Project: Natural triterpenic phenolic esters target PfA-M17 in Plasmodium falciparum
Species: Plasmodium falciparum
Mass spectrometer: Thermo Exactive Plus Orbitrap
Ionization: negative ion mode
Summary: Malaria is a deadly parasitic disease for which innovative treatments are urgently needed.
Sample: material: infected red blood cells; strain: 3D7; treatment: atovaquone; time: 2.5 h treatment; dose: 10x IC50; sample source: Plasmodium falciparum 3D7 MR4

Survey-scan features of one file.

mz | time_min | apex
152.071 | 12.31 | 1.0e6
474.234 | 12.31 | 7.2e5
133.014 | 12.31 | 6.6e5
158.009 | 12.32 | 2.4e6
191.092 | 12.34 | 1.6e6
157.025 | 12.34 | 1.1e6
274.960 | 12.35 | 1.2e6
175.051 | 12.35 | 6.6e5
174.706 | 12.35 | 5.3e5
115.003 | 12.37 | 2.7e6
177.039 | 12.38 | 4.6e6
158.009 | 12.38 | 4.0e6
157.025 | 12.38 | 1.2e6
352.075 | 12.38 | 1.1e6
114.019 | 12.38 | 9.0e5
127.480 | 12.38 | 5.6e5
115.003 | 12.38 | 2.8e6
549.103 | 12.38 | 8.0e5
373.060 | 12.39 | 3.2e6
169.048 | 12.39 | 2.9e6
175.039 | 12.40 | 2.6e6
157.025 | 12.40 | 1.3e6
175.026 | 12.40 | 1.0e6
175.099 | 12.40 | 9.0e5
175.047 | 12.40 | 7.8e5
217.107 | 12.41 | 1.1e6
174.972 | 12.41 | 9.7e5
158.118 | 12.41 | 9.6e5
175.053 | 12.41 | 7.2e5
175.052 | 12.41 | 6.4e5
175.099 | 12.42 | 8.2e5
175.060 | 12.43 | 4.8e5
175.021 | 12.43 | 4.8e5
257.038 | 12.44 | 2.3e6
285.069 | 12.44 | 1.0e6
174.971 | 12.44 | 7.8e5
147.029 | 12.44 | 7.3e5
177.039 | 12.45 | 2.1e6
261.072 | 12.46 | 1.3e6
129.055 | 12.48 | 5.4e5
149.062 | 12.49 | 8.5e5
360.140 | 12.49 | 5.9e5
316.212 | 12.49 | 5.0e5
245.113 | 12.50 | 9.7e5
172.098 | 12.51 | 2.9e6
194.094 | 12.51 | 5.3e5
290.160 | 12.51 | 4.7e5
158.118 | 12.52 | 2.5e6
235.118 | 12.52 | 1.5e6
373.306 | 12.52 | 8.5e5
209.058 | 12.52 | 7.8e5
114.092 | 12.52 | 6.1e5
262.137 | 12.52 | 4.9e5
229.046 | 12.53 | 1.3e6
269.038 | 12.53 | 7.4e5
472.167 | 12.53 | 5.7e5
198.082 | 12.53 | 4.7e5
159.066 | 12.54 | 7.7e5
228.196 | 12.54 | 5.1e5
217.107 | 12.55 | 2.0e6
219.086 | 12.55 | 9.8e5
226.144 | 12.55 | 9.3e5
270.170 | 12.55 | 8.1e5
245.033 | 12.55 | 8.0e5
358.125 | 12.55 | 5.7e5
200.165 | 12.56 | 4.7e6
172.097 | 12.56 | 2.9e6
289.212 | 12.56 | 2.1e6
229.191 | 12.56 | 1.7e6
276.198 | 12.56 | 1.6e6
230.175 | 12.56 | 1.4e6
232.118 | 12.56 | 1.4e6
317.243 | 12.56 | 8.9e5
251.050 | 12.56 | 8.3e5
296.183 | 12.56 | 8.0e5
174.113 | 12.56 | 6.6e5
185.042 | 12.56 | 6.6e5
279.082 | 12.56 | 6.3e5
390.285 | 12.56 | 6.2e5
300.217 | 12.56 | 5.6e5
227.176 | 12.56 | 5.1e5
117.019 | 12.56 | 5.0e5
177.076 | 12.57 | 2.9e6
244.191 | 12.57 | 2.2e6
115.003 | 12.58 | 3.8e6
123.032 | 12.59 | 1.4e6
264.048 | 12.59 | 5.6e5
182.045 | 12.60 | 4.1e6
177.022 | 12.60 | 5.0e5
243.048 | 12.61 | 1.6e6
159.010 | 12.61 | 5.5e5
133.011 | 12.62 | 2.7e6
133.020 | 12.62 | 1.1e6
133.055 | 12.62 | 1.0e6
133.009 | 12.62 | 7.8e5
133.004 | 12.62 | 6.9e5
133.001 | 12.62 | 6.9e5
133.030 | 12.62 | 4.9e5
116.007 | 12.64 | 1.6e6
132.795 | 12.64 | 5.9e5
289.017 | 12.65 | 4.5e6
267.035 | 12.65 | 2.0e6
274.024 | 12.65 | 1.5e6
215.017 | 12.66 | 3.0e6
133.017 | 12.68 | 1.9e6
132.971 | 12.68 | 8.9e5
133.025 | 12.68 | 6.8e5
133.019 | 12.68 | 5.0e5
141.055 | 12.69 | 1.0e6
133.024 | 12.69 | 7.7e5
303.032 | 12.69 | 4.9e5
152.071 | 12.70 | 8.9e5
177.076 | 12.72 | 2.8e6
229.032 | 12.72 | 8.8e5
257.063 | 12.72 | 5.6e5
289.036 | 12.72 | 5.3e5
141.055 | 12.73 | 1.4e6
172.097 | 12.74 | 2.5e6
173.081 | 12.75 | 5.0e6
282.206 | 12.75 | 4.8e5
145.050 | 12.76 | 9.0e5
244.191 | 12.80 | 4.1e6
197.079 | 12.80 | 3.3e6
175.035 | 12.80 | 3.3e6
177.076 | 12.80 | 3.2e6
245.138 | 12.80 | 9.4e5
296.183 | 12.80 | 8.8e5
251.050 | 12.80 | 7.7e5
173.129 | 12.80 | 6.2e5
210.149 | 12.80 | 6.1e5
217.107 | 12.81 | 2.0e6
158.118 | 12.81 | 1.7e6
217.002 | 12.81 | 9.2e5
174.113 | 12.81 | 6.7e5
185.042 | 12.81 | 5.5e5
223.019 | 12.81 | 4.8e5
302.098 | 12.82 | 1.4e6
129.055 | 12.82 | 5.0e5
245.113 | 12.83 | 1.2e6
216.160 | 12.85 | 7.1e5
216.050 | 12.86 | 6.1e5
474.183 | 12.86 | 5.0e5
234.105 | 12.87 | 8.5e5
262.165 | 12.87 | 8.3e5
263.149 | 12.88 | 1.4e6
219.086 | 12.88 | 9.8e5
261.054 | 12.88 | 6.2e5
390.285 | 12.88 | 5.0e5
373.306 | 12.88 | 4.8e5
261.133 | 12.89 | 3.2e6
230.175 | 12.89 | 2.2e6
236.022 | 12.89 | 1.3e6
245.033 | 12.89 | 6.8e5
245.194 | 12.89 | 6.1e5
174.040 | 12.91 | 3.8e6
209.058 | 12.92 | 8.4e5
362.119 | 12.92 | 7.2e5
259.129 | 12.94 | 8.0e5
244.191 | 12.95 | 4.3e6
226.144 | 12.96 | 1.2e6
232.118 | 12.97 | 1.3e6
343.075 | 12.99 | 6.0e5
268.191 | 13.00 | 7.7e5
276.198 | 13.01 | 1.8e6
240.160 | 13.01 | 1.2e6
147.066 | 13.01 | 1.1e6
145.050 | 13.01 | 1.0e6
115.040 | 13.01 | 9.8e5
245.077 | 13.02 | 4.1e6
290.160 | 13.02 | 8.8e5
332.207 | 13.02 | 7.6e5
262.129 | 13.03 | 1.2e6
341.243 | 13.03 | 5.5e5
258.206 | 13.04 | 4.0e6
202.108 | 13.04 | 2.4e6
256.191 | 13.04 | 1.5e6
280.131 | 13.04 | 9.3e5
238.084 | 13.05 | 7.4e5
145.086 | 13.06 | 3.4e6
117.055 | 13.06 | 1.9e6
157.050 | 13.06 | 1.3e6
174.956 | 13.06 | 1.3e6
228.196 | 13.07 | 4.2e6
243.061 | 13.08 | 2.4e6
633.124 | 13.09 | 1.1e6
306.066 | 13.10 | 3.4e6
145.014 | 13.10 | 2.2e6
917.217 | 13.12 | 2.4e6
232.045 | 13.17 | 1.7e6
376.135 | 13.17 | 1.6e6
218.066 | 13.18 | 1.0e6
219.086 | 13.20 | 5.6e5
245.077 | 13.21 | 2.0e6
554.121 | 13.21 | 1.1e6
258.206 | 13.22 | 2.8e6
417.198 | 13.22 | 1.0e6
159.066 | 13.24 | 3.9e6
233.102 | 13.26 | 4.7e6
174.956 | 13.26 | 2.2e6
131.071 | 13.26 | 1.3e6
